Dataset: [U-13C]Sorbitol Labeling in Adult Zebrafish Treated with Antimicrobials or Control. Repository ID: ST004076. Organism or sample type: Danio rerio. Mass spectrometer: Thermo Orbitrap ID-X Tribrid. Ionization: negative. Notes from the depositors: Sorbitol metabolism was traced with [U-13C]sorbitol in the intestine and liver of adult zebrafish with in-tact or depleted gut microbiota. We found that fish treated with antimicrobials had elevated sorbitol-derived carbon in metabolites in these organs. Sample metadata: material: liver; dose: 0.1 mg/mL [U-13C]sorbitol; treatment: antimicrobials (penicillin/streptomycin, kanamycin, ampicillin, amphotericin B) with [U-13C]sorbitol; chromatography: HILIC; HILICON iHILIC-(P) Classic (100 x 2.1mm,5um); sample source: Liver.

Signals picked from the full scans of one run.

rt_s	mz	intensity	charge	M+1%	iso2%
82	309.171	7.0e5	1	10	1
82	236.106	2.5e5	1	6	-
82	221.155	1.4e5	1	12	-
83	185.155	3.6e5	1	5	-
83	356.172	1.5e5	1	13	-
83	329.153	7.0e4	1	11	25
83	286.202	8.1e4	1	12	-
84	119.035	1.4e6	-	-	-
84	171.139	7.9e5	1	6	-
86	157.124	4.9e6	1	10	-
87	157.124	4.8e6	1	10	-
87	143.108	6.1e4	-	-	-
87	515.305	4.1e5	1	20	2
88	143.108	3.8e5	1	4	-
89	119.035	1.7e6	-	-	-
89	185.118	1.3e5	1	7	-
90	531.300	4.0e6	1	30	3
90	171.103	7.9e5	1	5	-
90	157.087	4.1e5	1	4	-
90	173.118	2.7e5	1	4	-
90	242.176	2.7e5	1	6	-
90	241.145	1.9e5	1	8	-
90	177.092	1.9e5	1	6	-
90	163.076	8.0e4	1	7	-
90	201.113	5.6e4	1	9	-
90	187.098	5.1e5	1	4	-
90	227.129	3.3e5	1	6	-
90	112.986	3.2e5	-	-	-
90	145.087	1.9e5	1	4	-
90	129.056	1.6e5	1	4	-
90	159.103	1.5e5	1	5	-
90	143.071	1.4e5	1	4	-
90	189.113	7.2e4	1	7	-
91	119.035	1.4e6	-	-	-
91	173.082	1.1e5	-	-	-
93	112.986	3.2e5	-	-	-
93	217.003	1.4e5	1	2	-
95	103.040	6.0e4	-	-	-
95	89.025	1.3e5	-	-	-
97	89.025	1.4e5	-	-	-
99	89.024	1.4e5	-	-	-
99	162.982	6.4e4	-	-	-
101	119.035	8.6e5	-	-	-
102	89.025	1.3e5	-	-	-
103	112.986	2.6e5	-	-	-
107	112.986	2.5e5	-	-	-
109	89.024	1.1e5	-	-	-
110	119.035	8.9e5	1	3	-
114	94.981	1.4e5	-	-	-
115	112.986	2.4e5	-	-	-
115	146.966	1.5e5	-	-	-
115	119.035	6.3e5	-	-	-
116	157.051	1.5e5	1	1	-
117	94.981	3.4e5	-	-	-
117	172.958	6.1e4	1	2	9
117	141.017	1.3e6	1	3	-
117	155.002	9.3e5	1	1	-
117	96.970	9.5e4	-	-	-
118	217.004	1.4e5	1	2	-
120	141.017	1.3e6	-	-	-
120	155.002	9.8e5	1	1	-
120	116.929	2.9e5	-	-	-
120	270.102	8.5e4	1	5	3
121	94.981	2.7e5	-	-	-
123	116.929	3.1e5	-	-	-
124	112.986	2.2e5	-	-	-
126	119.035	5.6e5	-	-	-
127	116.929	3.3e5	-	-	-
128	119.035	6.1e5	-	-	-
128	255.234	2.2e5	-	-	-
128	293.177	1.7e5	-	-	-
129	283.265	1.2e5	-	-	-
131	141.017	1.0e6	-	-	-
131	112.986	3.8e5	1	0	-
132	182.989	1.7e5	-	-	-
133	116.929	3.5e5	-	-	-
133	157.087	6.9e4	-	-	-
135	151.043	5.8e4	-	-	-
136	761.582	7.7e4	1	41	-
137	242.176	1.1e5	1	12	-
137	112.986	1.4e6	1	1	-
137	515.305	4.4e5	1	26	5
137	885.549	2.7e5	1	52	16
137	68.996	1.3e5	-	-	-
137	883.534	7.8e4	1	58	-
137	325.185	6.1e4	1	20	-
138	531.300	1.9e7	1	31	4
138	119.035	2.5e6	1	1	1
138	116.929	4.6e5	-	-	-
138	193.108	4.1e5	1	5	-
138	207.012	2.2e5	1	12	-
138	498.289	1.8e5	1	23	-
138	145.087	1.6e5	1	6	-
138	834.529	1.6e5	1	56	19
138	180.033	1.6e5	-	-	-
138	173.118	1.3e5	1	8	-
138	233.030	1.1e5	1	5	-
138	529.284	1.0e5	1	23	77
138	116.934	8.8e4	-	-	-
138	159.102	8.5e4	-	-	-
138	205.035	7.3e4	-	-	-
138	311.169	7.2e4	1	15	-
138	185.009	6.4e4	-	-	-
138	149.945	6.1e4	-	-	-
138	129.056	9.1e5	1	4	-
138	114.936	3.8e5	-	-	-
138	143.071	3.5e5	1	4	-
138	123.902	1.8e5	-	-	-
138	147.946	1.7e5	-	-	-
138	157.087	1.3e5	1	8	-
138	137.024	1.3e5	1	3	-
138	139.007	1.1e5	-	-	-
138	185.082	1.1e5	1	7	-
138	171.012	9.6e4	-	-	-
139	187.098	8.6e5	1	4	-
139	248.080	5.9e5	2	17	-
139	129.019	4.0e5	-	-	-
139	131.071	1.5e5	-	-	-
139	173.082	9.1e4	1	4	-
139	96.969	7.2e4	-	-	-
139	356.104	1.7e5	1	11	-
140	119.035	8.0e5	-	-	-
140	112.986	4.1e5	-	-	-
143	155.002	2.4e5	-	-	-
144	112.986	3.8e5	-	-	-
146	141.017	6.6e5	-	-	-
146	85.030	9.6e4	1	2	-
147	129.020	5.2e5	1	3	-
148	85.030	8.0e4	1	2	-
149	129.020	4.3e5	-	-	-
149	112.986	3.4e5	-	-	-
154	155.002	2.2e5	-	-	-
155	146.966	2.8e5	-	-	-
158	111.020	2.5e5	1	1	-
160	89.025	6.7e4	-	-	-
160	121.030	2.3e5	1	5	-
161	155.002	2.3e5	-	-	-
161	117.056	7.8e4	1	2	-
163	121.030	3.3e5	1	3	-
163	112.986	3.3e5	-	-	-
165	115.004	2.5e5	1	2	-
166	89.025	7.1e4	-	-	-
167	115.004	2.3e5	-	-	-
170	112.986	3.1e5	-	-	-
172	112.986	3.3e5	1	1	-
173	89.024	7.8e4	-	-	-
173	112.986	3.3e5	1	1	-
174	141.017	5.9e5	-	-	-
175	112.986	3.2e5	1	1	-
175	73.030	5.7e4	1	1	-
179	119.035	7.9e5	-	-	-
180	112.986	3.3e5	-	-	-
183	83.025	9.7e4	1	1	-
187	112.986	3.3e5	-	-	-
191	141.017	5.7e5	-	-	-
193	112.986	3.3e5	-	-	-
193	137.036	2.3e5	1	3	1
196	141.017	5.7e5	-	-	-
198	94.981	7.5e4	-	-	-
200	134.047	6.4e4	1	3	-
203	112.986	3.3e5	-	-	-
207	155.002	2.2e5	-	-	-
207	115.040	1.7e5	1	2	-
208	115.040	1.7e5	-	-	-
209	89.025	6.4e4	-	-	-
212	103.040	5.0e5	1	2	-
213	73.030	6.0e4	-	-	-
215	73.030	8.9e4	1	1	-
216	112.986	3.4e5	1	1	-
217	73.030	9.3e4	1	1	-
219	112.986	3.4e5	-	-	-
221	155.002	2.0e5	-	-	-
224	112.986	3.5e5	-	-	-
225	182.989	1.3e5	-	-	-
226	87.009	9.0e4	-	-	-
227	119.035	7.9e5	-	-	-
230	119.035	8.1e5	1	3	-
231	141.017	5.8e5	-	-	-
231	135.031	2.7e5	1	3	-
232	135.031	2.8e5	1	3	-
233	155.002	2.1e5	-	-	-
235	119.035	8.0e5	-	-	-
236	155.002	2.2e5	-	-	-
238	112.986	3.4e5	1	1	-
241	101.024	3.1e5	-	-	-
242	119.035	7.8e5	-	-	-
244	112.986	3.4e5	-	-	-
245	94.981	7.4e4	-	-	-
245	101.025	3.4e5	1	1	-
247	101.025	3.2e5	1	1	-
250	112.986	3.3e5	-	-	-
251	119.035	8.0e5	-	-	-
252	119.035	8.2e5	-	-	-
253	112.986	3.3e5	1	0	-
257	119.035	8.0e5	-	-	-
259	146.966	6.1e5	1	0	1
259	124.984	9.9e4	-	-	-
260	209.949	8.3e4	1	6	6
262	155.002	1.8e5	-	-	-
263	103.040	1.4e5	-	-	-
265	112.986	2.9e5	-	-	-
267	103.040	4.2e5	-	-	-
268	254.016	2.3e5	1	3	1
270	103.040	5.0e5	1	2	-
270	119.035	7.3e5	-	-	-
271	112.986	3.0e5	-	-	-
273	112.986	3.2e5	-	-	-
275	119.035	7.5e5	1	3	-
275	112.986	3.0e5	-	-	-
276	112.986	3.3e5	-	-	-
276	89.025	8.1e4	-	-	-
277	155.002	2.0e5	-	-	-
278	151.026	2.1e5	1	3	-
279	89.024	1.4e5	-	-	-
281	119.035	7.1e5	1	3	-
281	112.986	3.2e5	1	1	-
281	89.024	2.6e5	-	-	-
282	112.986	3.2e5	1	1	-
282	176.093	4.9e5	1	4	-
284	89.024	1.6e6	-	-	-
287	89.025	3.6e6	1	3	-
288	119.035	4.6e5	-	-	-
290	267.074	4.3e5	1	5	1
290	254.016	7.5e4	-	-	-
290	89.025	4.0e6	1	3	-
292	89.025	3.9e6	1	4	-
295	112.986	2.9e5	-	-	-
298	89.025	2.5e6	-	-	-
298	130.088	2.8e5	-	-	-
299	146.966	1.7e5	-	-	-
302	89.025	1.1e6	-	-	-
302	112.986	3.2e5	-	-	-
303	130.088	8.4e5	-	-	-
303	112.986	3.3e5	-	-	-
304	141.017	5.4e5	-	-	-
304	164.072	1.4e5	1	2	-
305	130.088	9.5e5	1	0	-
306	119.035	7.1e5	-	-	-
307	112.986	3.5e5	-	-	-
308	130.087	7.8e5	1	0	-
309	130.088	5.9e5	1	0	-
309	146.966	3.2e5	-	-	-
310	155.002	1.8e5	-	-	-
313	112.986	3.5e5	-	-	-
313	119.035	8.1e5	-	-	-
314	112.986	3.2e5	-	-	-
316	199.038	7.3e4	1	3	-
318	146.966	3.2e5	-	-	-
319	119.035	8.5e5	1	3	-
320	89.025	1.7e5	-	-	-
323	155.002	1.6e5	-	-	-
324	171.066	5.5e5	1	6	-
326	119.035	7.4e5	1	2	2
326	112.986	3.5e5	-	-	-
326	89.025	1.3e5	-	-	-
328	124.992	3.2e5	1	1	2
329	124.992	3.1e5	1	1	-
330	128.035	2.5e5	-	-	-
330	124.992	2.7e5	-	-	-
331	128.036	2.5e5	1	2	-
333	150.042	2.6e5	-	-	-
335	150.042	3.1e5	1	2	-
336	141.017	4.8e5	-	-	-
336	187.098	6.8e4	1	4	-
337	112.986	3.5e5	-	-	-
337	89.024	1.4e5	-	-	-
338	112.986	3.6e5	-	-	-
338	89.025	1.3e5	-	-	-
338	94.981	6.8e4	-	-	-
339	155.002	2.4e5	1	1	-
343	202.120	1.9e5	1	4	-
343	112.986	3.7e5	-	-	-
343	89.024	1.2e5	1	1	-
345	141.017	5.0e5	-	-	-
351	155.002	2.4e5	1	1	-
351	119.035	7.8e5	-	-	-
353	112.986	3.5e5	-	-	-
353	73.030	5.8e4	-	-	-
354	155.002	2.5e5	-	-	-
354	112.986	3.7e5	-	-	-
357	112.986	3.6e5	-	-	-
358	155.002	1.9e5	-	-	-
358	89.024	1.2e5	-	-	-
358	119.035	8.1e5	1	3	-
360	112.986	3.5e5	-	-	-
360	89.025	1.2e5	-	-	-
361	89.024	1.2e5	1	1	-
363	155.002	1.7e5	-	-	-
363	89.024	1.2e5	1	1	-
364	112.986	3.7e5	-	-	-
366	114.056	3.3e5	-	-	-
368	112.986	3.5e5	-	-	-
368	155.002	1.6e5	-	-	-
368	182.989	9.5e4	-	-	-
370	114.056	5.1e5	1	3	-
370	123.902	6.4e4	-	-	-
370	157.037	5.7e4	1	3	-
371	155.002	1.6e5	-	-	-
372	114.056	4.4e5	1	3	-
372	116.072	2.8e5	-	-	-
374	89.025	1.1e5	-	-	-
375	116.072	4.4e5	1	3	-
375	112.986	3.8e5	-	-	-
375	114.056	2.3e5	-	-	-
376	155.002	1.5e5	-	-	-
377	116.072	4.4e5	1	3	-
377	89.024	1.2e5	-	-	-
383	112.986	3.7e5	-	-	-
384	116.072	1.8e5	1	1	-
384	89.024	1.2e5	-	-	-
385	221.067	8.6e4	-	-	-
387	112.986	3.7e5	-	-	-
389	89.024	1.2e5	-	-	-
391	112.986	3.5e5	-	-	-
392	112.986	3.7e5	-	-	-
395	119.035	8.2e5	-	-	-
395	89.024	1.2e5	-	-	-
398	112.986	3.8e5	-	-	-
398	146.966	3.1e5	-	-	-
398	155.002	1.6e5	-	-	-
400	89.024	1.2e5	-	-	-
402	112.986	3.6e5	-	-	-
403	119.035	7.9e5	-	-	-
404	112.986	3.8e5	-	-	-
404	165.034	1.3e5	1	1	-
405	89.024	1.2e5	-	-	-
406	112.986	3.7e5	-	-	-
408	155.002	1.8e5	1	1	2
408	182.989	1.0e5	-	-	-
409	119.035	8.0e5	-	-	-
409	221.067	1.0e5	-	-	-
410	119.035	7.8e5	1	3	-
413	119.035	8.0e5	-	-	-
414	89.025	1.2e5	-	-	-
415	141.017	7.3e5	-	-	-
417	112.986	3.7e5	-	-	-
417	89.024	1.2e5	-	-	-
419	131.035	1.6e5	-	-	-
420	89.025	1.2e5	-	-	-
421	112.986	3.6e5	-	-	-
421	123.902	1.0e5	-	-	-
424	131.035	1.8e5	1	2	1
424	123.902	1.1e5	-	-	-
425	112.986	3.4e5	-	-	-
426	131.035	1.9e5	-	-	-
426	123.902	1.1e5	-	-	-
426	112.986	3.5e5	-	-	-
427	102.056	8.2e4	1	2	-
427	119.035	7.0e5	-	-	-
428	89.025	1.4e5	-	-	-
429	180.067	9.2e4	1	2	1
430	112.986	3.2e5	-	-	-
430	131.035	1.7e5	-	-	-
430	242.052	1.5e5	1	3	-
430	123.902	1.3e5	-	-	-
430	102.056	1.0e5	-	-	-
430	239.078	1.0e5	1	2	1
430	101.024	5.8e4	1	2	-
431	123.902	1.5e5	-	-	-
433	125.900	7.7e4	-	-	-
437	123.902	1.3e5	-	-	-
440	141.017	6.8e5	-	-	-
440	112.986	3.7e5	-	-	-
441	119.035	7.6e5	-	-	-
442	112.986	3.4e5	-	-	-
446	134.895	1.3e5	-	-	-
446	123.902	1.1e5	-	-	-
447	134.895	1.3e5	-	-	-
449	112.986	3.3e5	1	1	-
451	134.895	1.5e5	-	-	-
452	112.986	3.5e5	-	-	-
454	134.895	1.5e5	-	-	-
454	92.928	6.4e4	-	-	-
455	134.895	1.7e5	-	-	-
455	96.970	8.8e4	-	-	-
456	101.025	6.6e4	1	3	-
457	119.035	6.7e5	-	-	-
458	96.970	8.9e4	-	-	-
458	215.033	1.2e6	1	4	33
459	179.056	5.5e5	1	3	-
459	89.025	1.7e5	-	-	-
459	134.895	1.4e5	-	-	-
459	239.078	1.2e5	1	4	1
459	161.046	6.2e4	-	-	-
459	101.025	8.0e4	-	-	-
463	134.895	1.5e5	-	-	-
464	123.902	1.3e5	-	-	-
467	119.035	7.6e5	-	-	-
467	141.017	7.1e5	-	-	-
467	112.986	3.8e5	-	-	-
468	146.966	2.4e5	-	-	-
469	141.017	7.5e5	1	3	-
469	112.986	3.8e5	-	-	-
472	130.051	7.1e4	-	-	-
472	88.040	5.0e5	-	-	-
472	130.062	3.3e5	-	-	-
472	89.025	1.2e5	-	-	-
473	123.902	1.0e5	-	-	-
474	88.040	1.1e6	1	2	-
475	130.062	8.0e5	-	-	-
